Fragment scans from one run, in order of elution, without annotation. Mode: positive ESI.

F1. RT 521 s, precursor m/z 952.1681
m/z	157.095	706.150	706.483	706.814	707.155	725.496	837.565	871.589	871.932	872.261	872.595	890.948	891.277	891.610	891.939	892.280	905.619	905.951	906.286	920.631	920.959	921.308	934.975	935.640	949.644	949.972	950.310	952.168
RA	1.62	2.76	4.41	2.49	1.69	1.74	1.64	2.39	3.47	2.68	1.62	2.90	5.31	6.52	3.89	2.00	2.76	2.88	2.64	2.43	5.57	2.32	1.99	1.66	1.65	2.56	1.91	100.00

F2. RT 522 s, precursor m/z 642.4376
m/z	157.093	206.117	487.318	559.515	560.510	628.086	628.424	638.764	639.109	639.404	640.926	642.437
RA	1.49	0.53	0.86	2.30	1.43	0.81	0.80	0.80	0.76	0.62	0.58	100.00

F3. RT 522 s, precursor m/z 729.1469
m/z	685.437	686.439	687.443	706.149	706.484	706.819	707.153	707.488	725.497	725.831	726.166	726.501	726.834	727.170
RA	35.25	19.12	4.11	36.79	40.82	26.25	12.68	5.03	53.56	100.00	88.43	41.60	16.98	6.00

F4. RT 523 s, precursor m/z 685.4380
m/z	519.256	642.102	661.451	661.783	662.121	685.437
RA	0.65	0.54	1.29	1.34	0.55	100.00

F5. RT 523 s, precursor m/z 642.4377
m/z	104.956	157.093	186.969	215.138	285.126	559.516	560.519	623.761	628.084	639.413	640.406	642.437
RA	0.63	2.04	0.74	1.04	0.52	4.10	1.46	0.69	0.89	0.97	0.79	100.00

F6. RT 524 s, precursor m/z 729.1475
m/z	685.438	686.441	687.445	706.149	706.484	706.818	707.153	707.486	725.498	725.832	726.167	726.501	726.836	727.169
RA	29.39	17.18	3.14	30.20	31.93	21.06	9.82	3.55	52.15	100.00	89.60	41.89	17.96	5.80

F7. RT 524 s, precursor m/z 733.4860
m/z	705.813	706.151	706.484	706.819	707.153	707.487	707.820	730.497	730.829	733.494
RA	2.70	79.39	100.00	80.18	51.90	21.41	7.27	3.45	3.27	5.69

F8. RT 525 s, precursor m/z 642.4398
m/z	157.097	172.956	176.043	215.143	235.140	323.144	371.231	411.262	487.320	559.519	560.517	561.526	603.419	639.103	640.414	642.438
RA	2.07	0.63	0.90	0.69	1.49	0.62	0.67	0.74	0.80	6.24	2.16	0.75	0.93	0.80	0.77	100.00

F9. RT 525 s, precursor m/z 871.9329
m/z	706.150	706.484	706.816	707.157	725.500	725.832	726.168	789.544	808.222	808.553	808.889	818.211	818.556	818.901	822.895	823.233	823.563	831.055	831.310	831.557	831.803	847.912	848.249	868.340	868.595	869.247	870.046	871.930
RA	10.75	12.12	10.46	4.93	7.35	8.29	5.00	2.77	3.63	2.86	2.57	5.57	5.00	3.13	3.68	4.48	2.42	4.91	8.76	7.32	2.91	4.58	2.93	3.00	4.26	3.13	2.96	100.00

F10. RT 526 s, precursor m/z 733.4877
m/z	706.152	706.487	706.822	707.154	707.491	707.822	708.165	710.724	721.729	730.163	730.501	730.830	731.157	733.490
RA	81.10	100.00	67.19	45.80	22.57	8.20	2.22	2.03	2.27	3.62	2.81	2.35	2.70	5.92

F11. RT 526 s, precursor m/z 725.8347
m/z	117.056	175.106	186.100	380.237	389.245	409.261	438.284	438.785	447.288	467.304	496.325	525.350	554.369	679.465	685.440	686.444	687.447	706.151	706.487	706.822	707.158	707.485	721.989	722.236	722.486	722.736	725.834
RA	0.82	0.57	0.94	0.54	0.71	0.63	0.68	0.71	0.78	0.56	0.61	0.69	0.54	0.52	22.63	10.59	2.28	10.55	9.28	5.89	2.53	1.15	0.60	2.60	1.58	0.91	100.00

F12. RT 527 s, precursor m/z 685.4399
m/z	519.263	661.450	661.789	685.439
RA	0.58	1.26	1.09	100.00

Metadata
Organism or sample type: Paenibacillus
Acquired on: impact HD
Material: bacterial culture extract
Medium: BHI
Time: 96 h
Study: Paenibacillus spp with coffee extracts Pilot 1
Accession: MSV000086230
